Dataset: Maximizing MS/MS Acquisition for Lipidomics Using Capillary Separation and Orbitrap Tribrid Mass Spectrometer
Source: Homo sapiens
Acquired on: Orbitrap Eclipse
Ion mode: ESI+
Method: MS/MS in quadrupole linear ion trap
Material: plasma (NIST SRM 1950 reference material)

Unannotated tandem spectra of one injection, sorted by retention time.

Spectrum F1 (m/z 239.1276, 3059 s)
102.0971(100) 221.0520(72) 91.0700(51) 72.9800(39) 105.0830(35)
56.9860(24) 89.0680(20) 109.0691(16) 94.9580(14) 133.1140(12)
70.9281(12) 162.8570(9) 165.1370(9) 150.9790(9) 97.1050(8)
69.0640(8) 80.9330(8) 148.8761(8)

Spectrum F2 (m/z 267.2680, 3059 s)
56.9841(100) 95.1080(34) 98.9930(30) 68.9560(29) 109.0331(28)
125.1590(20) 121.1090(18) 97.0550(16) 147.1450(15) 83.0480(15)
133.0390(15) 149.0160(15) 225.1991(14) 137.1740(14) 119.0541(14)
54.9020(13) 230.9990(13) 70.9450(12)

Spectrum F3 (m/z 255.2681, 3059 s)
56.9691(100) 69.0431(52) 142.0920(44) 83.1000(41) 95.0380(36)
54.9450(35) 111.1040(34) 199.0831(32) 81.0110(28) 109.1310(23)
170.9871(23) 136.9380(22) 71.0191(22) 114.0781(22) 97.0411(20)
185.2080(20) 143.0530(18) 135.1000(16)

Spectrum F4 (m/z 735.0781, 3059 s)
102.1310(100) 551.0190(31) 88.0990(25) 424.8810(24) 508.9021(22)
656.8420(18) 466.9430(18) 583.0680(15) 523.8691(14) 657.1710(13)
481.9301(10) 515.8790(9) 103.1260(8) 74.0230(8) 579.6720(8)
468.5611(8) 370.2291(7) 512.1600(7)

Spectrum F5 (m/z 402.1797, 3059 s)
298.0880(100) 241.0270(92) 226.8810(83) 149.0190(82) 71.0211(70)
224.0790(65) 225.9310(61) 228.1531(57) 242.0230(51) 102.1000(41)
297.1161(37) 222.0531(35) 99.0080(30) 57.0280(29) 316.1341(29)
240.0920(28) 167.9620(28) 225.0451(26)

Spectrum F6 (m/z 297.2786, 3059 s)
227.0231(100) 54.9951(33) 224.9910(31) 56.8931(29) 73.0270(20)
91.0940(19) 228.9510(15) 81.0321(14) 92.9720(13) 68.9980(12)
97.0890(10) 71.0421(9) 226.2280(9) 281.1170(8) 74.9260(7)
95.1100(7) 225.8870(6) 111.1080(6)

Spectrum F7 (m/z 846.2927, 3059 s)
221.0531(100) 225.1880(88) 298.9670(70) 184.0311(69) 238.9781(53)
573.3420(44) 239.2960(41) 149.0800(29) 166.8750(25) 295.3200(21)
782.5071(20) 369.1571(16) 81.0950(15) 227.0370(14) 619.0440(14)
415.2020(13) 527.4020(13) 443.1210(12)

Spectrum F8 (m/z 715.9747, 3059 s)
428.7710(100) 523.7111(99) 470.7830(83) 512.8591(63) 580.9581(49)
485.8411(47) 442.8020(46) 400.8320(40) 427.7120(35) 498.7330(34)
607.9590(32) 545.0220(29) 565.8040(26) 511.1130(26) 401.8850(24)
384.7141(23) 538.6220(23) 516.8440(23)

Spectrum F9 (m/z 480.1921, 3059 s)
227.0161(100) 297.0700(78) 301.0981(56) 241.2771(49) 371.0890(48)
151.0471(46) 302.0320(45) 299.2770(44) 373.0390(43) 221.1190(42)
223.2350(40) 228.1940(39) 298.9481(39) 88.0140(37) 168.1760(36)
242.1270(36) 229.0190(35) 402.3150(32)

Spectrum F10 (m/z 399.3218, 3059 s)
199.0410(100) 56.9021(71) 88.1130(64) 101.0410(54) 110.9960(47)
83.0680(41) 70.9990(37) 357.8160(36) 128.9700(36) 85.0490(33)
54.9890(23) 371.3760(23) 371.7470(22) 213.0240(20) 102.0650(20)
142.9191(18) 147.0120(14) 298.9911(13)

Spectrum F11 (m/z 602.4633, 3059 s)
102.1390(100) 538.8720(17) 412.9590(17) 427.4980(15) 399.7581(12)
412.5040(11) 455.0380(10) 427.8280(9) 121.0940(8) 149.0220(8)
93.0820(7) 511.6771(7) 202.0671(6) 262.1370(6) 122.9561(6)
95.0731(5) 85.0420(5) 107.0150(5)

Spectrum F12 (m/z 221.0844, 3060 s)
149.0300(100) 72.9590(22) 91.0450(21) 92.9880(10) 209.0690(9)
75.0580(9) 177.1340(6) 107.0991(5) 57.0190(4)

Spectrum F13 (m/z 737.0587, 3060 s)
102.0820(100) 552.9540(64) 426.7851(37) 525.8400(33) 510.9910(30)
88.1221(24) 584.9430(23) 658.6870(21) 468.7880(20) 384.7880(18)
400.9090(15) 659.0080(12) 553.3650(9) 510.6780(9) 514.9570(8)
399.7531(8) 621.8730(8) 356.9940(7)

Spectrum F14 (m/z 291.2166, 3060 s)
121.0630(100) 56.9700(38) 197.0940(32) 105.0000(18) 213.2041(16)
179.1740(15) 122.9810(14) 58.9360(12) 273.1441(11) 162.9750(10)
80.9680(10) 82.9860(9) 126.9060(8) 124.9731(8) 106.9631(8)
136.9671(7) 70.9290(7) 231.2940(7)

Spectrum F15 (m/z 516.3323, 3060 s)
119.1000(100) 89.1230(72) 355.2971(57) 135.1111(16) 155.0881(16)
484.2271(15) 498.4290(15) 115.1530(15) 481.3000(14) 71.0760(14)
121.0141(13) 210.1000(13) 291.0530(12) 513.9440(12) 85.0571(12)
142.9611(12) 412.2350(12) 345.0070(12)

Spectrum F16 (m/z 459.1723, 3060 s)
149.0320(100) 240.0620(94) 225.0210(91) 299.1161(86) 300.1230(82)
167.0200(81) 225.9940(75) 238.9610(73) 221.0060(59) 72.9640(50)
299.7561(36) 222.1840(35) 158.9680(33) 150.1030(33) 90.9870(29)
296.1020(28) 383.3990(24) 167.8981(23)

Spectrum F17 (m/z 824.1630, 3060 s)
102.1161(100) 553.0210(54) 526.2321(39) 469.0361(36) 677.3690(35)
552.6970(33) 723.3990(31) 511.1770(29) 184.0030(28) 474.8581(26)
400.6801(24) 710.3280(23) 525.7310(23) 530.9640(23) 585.4060(21)
317.8420(21) 510.7041(20) 584.9290(20)

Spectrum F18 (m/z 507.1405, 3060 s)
122.9720(100) 381.7630(76) 353.6740(49) 124.0480(36) 465.9380(13)
480.0131(11) 102.0350(10) 423.9900(10) 412.0291(10) 462.0881(8)
142.0181(8) 427.7630(8) 74.0660(8) 430.8721(8) 490.4001(8)
395.6780(7) 219.1970(6) 438.1571(5)

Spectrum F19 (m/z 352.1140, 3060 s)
99.0851(100) 102.1170(11) 101.0721(8) 57.0360(6) 281.9191(5)
317.0401(4)

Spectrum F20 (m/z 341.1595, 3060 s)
91.0190(100) 73.0881(93) 98.9800(70) 56.9811(59) 92.0780(38)
102.1100(35) 73.8801(29) 325.8080(25) 85.0680(25) 54.9830(19)
125.0840(14) 82.9771(14) 296.1121(13) 285.0210(12) 222.9950(12)
80.9831(11) 139.1041(10) 96.9390(9)

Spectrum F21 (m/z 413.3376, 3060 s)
102.0800(100) 111.0380(24) 85.0571(22) 71.0751(15) 128.9490(14)
115.1130(13) 357.7940(12) 57.0350(11) 356.1490(8) 101.0230(8)
395.4130(7) 189.1930(6) 123.1071(6) 385.6870(6) 268.9841(6)
277.1850(6) 88.0401(5) 177.0020(5)

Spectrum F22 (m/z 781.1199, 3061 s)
88.0960(100) 551.9061(60) 583.7231(20) 525.0070(20) 184.0620(14)
509.9300(9) 467.7631(9) 483.9290(9) 89.1031(9) 482.8750(7)
584.1760(5) 429.8960(5) 381.0700(5) 582.9590(5) 441.1591(5)
552.2830(5) 86.0910(4) 359.0961(4)

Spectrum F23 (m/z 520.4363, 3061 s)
102.1330(100) 184.0441(14) 104.0720(12) 88.1190(11) 300.2200(8)
299.0780(7) 264.1721(5)

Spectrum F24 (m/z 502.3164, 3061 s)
88.0450(100) 73.9970(13) 102.0340(8) 308.2350(6) 56.9441(6)
268.7861(5)

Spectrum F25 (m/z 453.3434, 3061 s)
435.2671(100) 102.0930(45) 209.1960(17) 326.3451(14) 133.0000(9)
226.0450(9) 209.9371(8) 87.9500(7) 411.4400(7) 336.1880(7)
125.0371(6) 239.2641(6) 389.7381(6) 81.1090(6) 411.0490(6)
86.9120(5) 435.7520(5) 229.1860(5)

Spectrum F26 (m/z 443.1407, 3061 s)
203.0950(100) 185.1190(29) 139.0871(14) 71.0421(11) 57.0120(5)
238.9590(5) 121.0411(4)

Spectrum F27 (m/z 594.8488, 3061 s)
428.6510(100) 400.8700(75) 356.7550(65) 594.8550(65) 470.7460(49)
357.1630(48) 442.8791(45) 310.1970(43) 512.8950(38) 484.6901(38)
487.2220(36) 485.7521(33) 385.8090(31) 358.6720(28) 201.8640(27)
272.0400(26) 497.0181(25) 81.0111(25)

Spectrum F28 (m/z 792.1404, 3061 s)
315.2670(100) 183.9600(82) 442.8771(25) 314.1080(25) 775.3060(22)
371.0190(17) 121.0550(17) 620.9800(17) 493.4740(17) 581.3431(17)
203.1770(16) 617.8251(15) 651.9840(14) 506.7490(13) 548.9850(13)
580.8560(12) 356.7821(12) 351.0780(12)

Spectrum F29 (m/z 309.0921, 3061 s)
58.9301(100) 123.0420(24) 56.9761(11) 117.1030(8)

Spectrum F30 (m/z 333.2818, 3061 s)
197.1050(100) 97.0270(66) 291.1640(57) 70.9720(49) 119.0450(47)
99.1350(45) 133.0190(45) 135.0971(44) 149.0181(42) 273.0950(42)
95.1181(41) 121.0570(34) 88.0681(32) 123.0430(32) 150.1331(31)
80.9730(29) 230.9361(26) 177.1521(25)

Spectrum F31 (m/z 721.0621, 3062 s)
88.0790(100) 512.8981(18) 498.8040(16) 524.7780(14) 344.9460(13)
569.9930(12) 539.5760(11) 471.7420(10) 384.2411(10) 470.8571(10)
387.9430(9) 515.1080(9) 578.8020(8) 485.7921(8) 357.1630(8)
659.9200(8) 703.4140(8) 357.7420(8)

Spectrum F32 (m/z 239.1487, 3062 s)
237.0860(100) 58.9271(26) 56.9030(23) 161.0550(22) 94.9511(19)
219.1850(18) 180.9450(17) 96.9471(14) 81.0341(14) 69.0611(12)
210.9421(11) 121.1050(10) 107.0600(10) 145.1521(8) 135.1661(8)
109.0790(8) 111.1220(8) 177.1960(8)

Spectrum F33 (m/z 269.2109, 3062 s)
99.0370(100) 57.0151(8) 81.0101(5)

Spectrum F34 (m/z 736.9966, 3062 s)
102.1110(100) 553.0220(85) 510.9350(46) 468.9831(32) 525.8951(32)
426.8021(26) 384.7350(20) 658.8260(18) 483.5701(17) 399.7610(16)
584.9570(15) 468.5531(14) 557.7761(13) 484.1001(13) 103.0531(12)
514.6790(11) 620.8940(9) 74.0930(9)

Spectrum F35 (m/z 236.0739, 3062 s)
57.0041(100) 219.0900(98) 180.1400(85) 140.9050(46) 58.0830(43)
179.0930(26) 102.0250(16) 159.0401(15) 58.9950(12) 104.0471(11)
93.0601(10) 55.9000(10) 101.0020(9) 105.0531(8) 88.9561(7)
110.8711(6) 218.0350(6) 152.1441(6)

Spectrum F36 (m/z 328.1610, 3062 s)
221.0760(100) 239.1120(98) 225.0410(38) 98.9830(17) 102.0990(11)
91.0420(9) 73.1030(8) 88.0290(8) 56.9720(7) 226.9760(5)

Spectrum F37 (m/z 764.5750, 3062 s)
102.1090(100)

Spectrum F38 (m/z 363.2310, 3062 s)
102.1131(100) 149.0120(84) 56.9730(41) 251.2490(6) 307.0390(4)

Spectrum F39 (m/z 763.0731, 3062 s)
102.1131(100) 286.2141(14) 746.6871(10) 537.0861(9) 418.1140(7)
721.0720(7) 421.3751(7) 432.0060(6) 552.7441(6) 185.1280(6)
432.9380(6) 382.7380(6) 461.7560(6) 509.7810(6) 411.7020(6)
202.1111(6) 631.3030(6) 510.7501(5)

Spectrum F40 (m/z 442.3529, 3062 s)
88.0770(100) 98.9690(50) 102.1421(35) 58.9980(35) 100.0480(15)
356.8700(13) 352.8720(10) 425.1931(9) 382.1430(8) 83.0881(6)
117.0950(6) 57.0100(6) 158.8161(5) 165.0190(5) 199.1760(5)
115.1411(5) 352.0520(5) 185.1410(5)

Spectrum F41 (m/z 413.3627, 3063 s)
102.0390(100) 357.9680(54) 71.0531(16) 84.9460(13) 354.6641(13)
86.8741(13) 357.4100(12) 312.0430(12) 325.0051(10) 395.3880(9)
73.9620(8) 203.0100(8) 301.2131(7) 111.0171(7) 370.7500(7)
121.0950(6) 324.1160(6) 355.9380(6)

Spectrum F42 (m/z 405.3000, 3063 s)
148.9841(100) 71.0410(78) 226.1270(77) 227.0271(69) 298.1411(65)
297.2501(58) 239.9341(54) 225.0301(51) 123.0321(48) 56.9440(48)
102.1360(47) 301.9931(40) 228.0241(36) 300.0390(33) 163.0580(33)
249.2031(31) 242.1880(31) 167.9081(29)

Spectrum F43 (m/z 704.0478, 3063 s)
184.1691(100) 468.9750(74) 537.9480(50) 552.9140(40) 354.9731(26)
441.6901(25) 510.8971(24) 620.8830(23) 526.0650(22) 617.9810(22)
551.1610(19) 604.7701(18) 445.3190(17) 399.8351(16) 384.8570(16)
483.3811(15) 360.9290(15) 594.9400(13)

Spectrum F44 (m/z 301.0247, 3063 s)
254.9440(100) 283.1220(62) 215.9990(46) 259.0510(42) 211.1040(39)
173.0220(37) 218.9280(37) 97.0320(30) 183.0431(29) 133.0961(28)
95.0911(25) 237.1010(24) 159.0630(22) 213.0120(21) 217.0300(20)
96.0510(20) 199.0440(19) 68.9460(18)

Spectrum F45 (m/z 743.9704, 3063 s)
183.9821(100) 623.8591(96) 430.7841(93) 541.8311(92) 622.9930(70)
102.0200(64) 286.3461(56) 457.7701(56) 402.7801(49) 499.9510(42)
515.0110(42) 472.7380(38) 513.6790(35) 542.3101(31) 541.2430(29)
472.1210(25) 668.1800(24) 306.8401(24)

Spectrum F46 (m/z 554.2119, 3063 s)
385.6870(100) 427.8120(53) 469.8920(41) 357.7180(25) 223.1051(13)
453.4320(13) 384.8590(13) 240.8870(13) 358.0770(11) 426.8490(10)
512.0161(10) 227.0350(9) 357.0580(8) 102.0690(8) 354.9440(7)
468.9840(7) 226.0131(7) 356.6530(6)

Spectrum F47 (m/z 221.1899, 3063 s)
73.0711(100) 91.0670(86) 179.1110(8) 137.1241(7) 94.9851(6)
164.9870(5) 161.0480(5) 74.9970(4)

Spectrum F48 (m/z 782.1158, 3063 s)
184.0491(100) 88.1211(34) 552.8800(10) 510.9730(9) 584.9860(7)
526.0670(5)

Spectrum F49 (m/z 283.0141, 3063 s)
142.0441(100) 88.0770(38) 54.9201(11)

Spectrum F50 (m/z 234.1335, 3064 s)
57.0760(100) 179.0921(98) 123.0590(10) 101.0480(7) 118.0930(6)
109.0310(5) 175.1660(5) 133.1100(5) 81.0611(4)

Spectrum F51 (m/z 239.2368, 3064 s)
221.1410(100) 91.0790(62) 105.0750(30) 89.0730(25) 95.0511(13)
163.1571(12) 72.9530(11) 57.0250(10) 121.0770(10) 123.0940(10)
211.0670(10) 59.0030(9) 133.0861(9) 119.0201(7) 164.9880(7)
154.9111(7) 125.0301(7) 148.9350(7)

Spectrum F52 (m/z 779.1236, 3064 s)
581.7681(100) 102.0800(94) 718.9630(76) 522.8500(43) 387.7420(42)
555.9460(39) 387.0070(35) 549.7910(32) 444.9460(31) 545.7410(30)
428.8411(29) 425.9130(29) 525.0021(29) 487.2410(27) 528.8701(26)
517.6060(25) 513.7030(25) 388.1230(24)

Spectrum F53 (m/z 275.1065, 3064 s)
105.0220(100) 197.1301(43) 257.2820(13) 56.8971(13) 149.0511(12)
95.0780(12) 160.9300(12) 246.9220(11) 177.1571(10) 158.9441(9)
89.0380(9) 163.0561(9) 109.0940(8) 201.0971(8) 111.0900(8)
151.0911(8) 119.0921(7) 256.9300(7)

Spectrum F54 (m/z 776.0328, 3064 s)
426.9240(100) 468.8390(90) 605.9841(87) 715.9841(86) 514.8710(81)
384.7581(75) 510.7821(74) 578.9560(73) 542.8301(68) 591.9750(57)
511.0920(49) 526.9750(39) 441.7401(35) 564.9371(28) 399.7211(25)
483.6670(23) 553.0100(21) 515.7971(21)

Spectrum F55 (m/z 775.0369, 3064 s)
315.2030(100) 510.0120(77) 578.0110(67) 467.8010(55) 715.0441(44)
513.8821(44) 541.8500(43) 314.3581(38) 425.9110(35) 383.7190(31)
440.7631(27) 424.8911(25) 355.7891(22) 482.7590(18) 552.0630(18)
605.1501(18) 494.9090(17) 525.9710(17)

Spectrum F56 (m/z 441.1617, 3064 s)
99.0691(100) 352.1220(28) 102.0751(11) 356.9240(8) 398.9340(5)
371.0410(5)

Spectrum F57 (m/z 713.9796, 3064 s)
508.9120(100) 424.6870(91) 382.7180(61) 466.9320(52) 576.9160(38)
562.9200(31) 540.8671(29) 512.8151(25) 354.9321(22) 470.8051(21)
396.6980(19) 439.7380(17) 562.0010(16) 603.9871(16) 383.1450(15)
513.2150(14) 411.4040(14) 408.9281(14)

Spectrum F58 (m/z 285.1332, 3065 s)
144.0891(100) 143.0940(94) 142.0750(93) 99.0350(68) 88.0840(52)
54.9160(31) 56.9970(31) 269.0040(24) 62.9290(22) 90.0920(18)
71.0110(17) 84.9920(15) 243.0791(14) 149.0390(14) 123.0780(12)
69.0430(11) 211.1231(11) 160.9600(11)

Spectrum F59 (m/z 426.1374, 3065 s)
355.7461(100) 383.7040(30) 228.9451(30) 101.0240(21) 271.0350(17)
349.0000(8) 99.0920(7) 102.0381(6) 407.9570(5) 408.9510(5)
384.3250(5) 397.9540(5) 356.8190(5)

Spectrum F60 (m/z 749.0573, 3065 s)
102.0720(100) 529.2841(40) 457.8771(38) 625.5161(34) 202.9530(33)
552.1680(28) 363.1560(28) 395.7701(28) 596.6460(27) 454.8440(25)
647.7980(23) 490.8610(22) 626.0310(22) 499.7100(22) 376.7150(21)
689.2401(20) 543.9140(19) 141.0700(19)

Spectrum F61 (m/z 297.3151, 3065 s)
226.9680(100) 225.1411(26) 80.9761(23) 91.0001(21) 224.7891(18)
282.9601(15) 68.9710(14) 54.9101(13) 93.0291(12) 226.0210(12)
83.0310(11) 97.0871(11) 229.0710(11) 56.9820(11) 73.0450(10)
95.0570(8) 85.0201(7) 71.0021(7)

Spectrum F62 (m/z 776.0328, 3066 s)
512.9940(100) 102.0830(64) 718.0590(62) 516.9531(56) 607.8790(50)
545.0120(46) 470.7870(44) 580.8920(40) 429.0060(38) 386.8030(32)
428.6700(29) 358.7960(21) 427.7451(21) 554.9011(20) 474.7190(19)
486.7081(18) 566.8810(16) 529.1100(16)

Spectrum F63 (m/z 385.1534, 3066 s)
227.0591(100) 225.0800(90) 223.1270(45) 148.9411(41) 240.9870(36)
301.0930(36) 238.9750(32) 73.0930(31) 225.9980(24) 166.9470(21)
297.1300(20) 91.0390(18) 150.9970(18) 168.9310(18) 229.0141(17)
299.2280(15) 221.1430(15) 74.9581(14)

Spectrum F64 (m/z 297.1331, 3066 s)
227.0381(100) 225.0950(32) 54.9030(31) 91.0610(28) 73.0161(19)
56.9740(18) 228.9870(15) 226.0840(13) 281.0141(11) 282.9980(10)
68.9761(10) 81.0060(10) 82.9830(9) 71.0000(8) 95.1160(8)
74.9780(6) 92.9861(6) 92.0730(5)

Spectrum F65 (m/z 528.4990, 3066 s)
102.0820(100) 184.0741(28) 511.3191(7)

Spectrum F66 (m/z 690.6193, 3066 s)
369.3650(100) 135.0821(13) 163.0511(11) 184.0790(11) 161.0480(9)
548.9681(8) 102.0641(7) 147.1751(7) 241.3030(6) 108.9810(5)
464.9420(5) 185.0071(5) 620.7800(5) 122.9580(5) 301.2090(4)
217.0360(4)

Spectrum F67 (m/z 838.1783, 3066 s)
102.0950(100) 468.9550(32) 552.9841(27) 183.9801(24) 510.7640(18)
426.7000(16) 103.1061(14) 525.6370(11) 356.9620(10) 517.6050(8)
584.9890(8) 586.9400(8) 400.3500(7) 442.7600(7) 307.1340(7)
81.0770(7) 567.3950(7) 736.6550(7)

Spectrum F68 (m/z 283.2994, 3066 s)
142.0500(100) 88.1161(38) 54.9170(10)

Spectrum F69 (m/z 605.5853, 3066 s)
346.3160(100) 299.1310(85) 570.5801(70) 123.1100(28) 95.0890(28)
80.8801(26) 570.2460(25) 109.1120(23) 121.0341(22) 264.2820(19)
97.0550(18) 135.0020(15) 67.0800(12) 266.3330(12) 83.0850(10)
84.9610(9) 225.2450(9) 231.2931(9)

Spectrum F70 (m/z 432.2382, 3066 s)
119.1620(100) 135.0551(42) 102.1340(14) 133.0631(12) 361.8850(10)
98.9880(9) 87.8720(9) 416.0710(8) 106.9771(8) 73.9760(8)
397.7581(7) 73.0081(7) 167.1000(7) 91.0341(6) 111.0800(6)
359.8841(5) 319.9460(5) 360.9810(5)

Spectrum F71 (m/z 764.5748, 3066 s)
184.0790(100) 103.1171(16) 625.7350(11) 523.7110(8) 679.5660(7)
625.3990(6)

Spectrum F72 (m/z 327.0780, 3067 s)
239.0430(100) 221.0650(91) 225.1300(17) 224.8290(14) 99.0630(13)
73.0321(12) 91.0090(6) 56.9920(5) 244.0600(5) 152.9440(4)

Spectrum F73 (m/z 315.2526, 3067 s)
139.0851(100) 203.1550(90) 149.0500(84) 91.0680(79) 226.0441(67)
121.0110(66) 81.0170(60) 92.0101(57) 54.9821(54) 57.0180(43)
70.9750(34) 185.1420(33) 150.0120(26) 97.0590(23) 225.0560(20)
150.8850(20) 159.1091(19) 93.0031(19)

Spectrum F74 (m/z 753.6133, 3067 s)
184.0661(100) 184.9771(27) 186.1170(16) 424.8141(4)
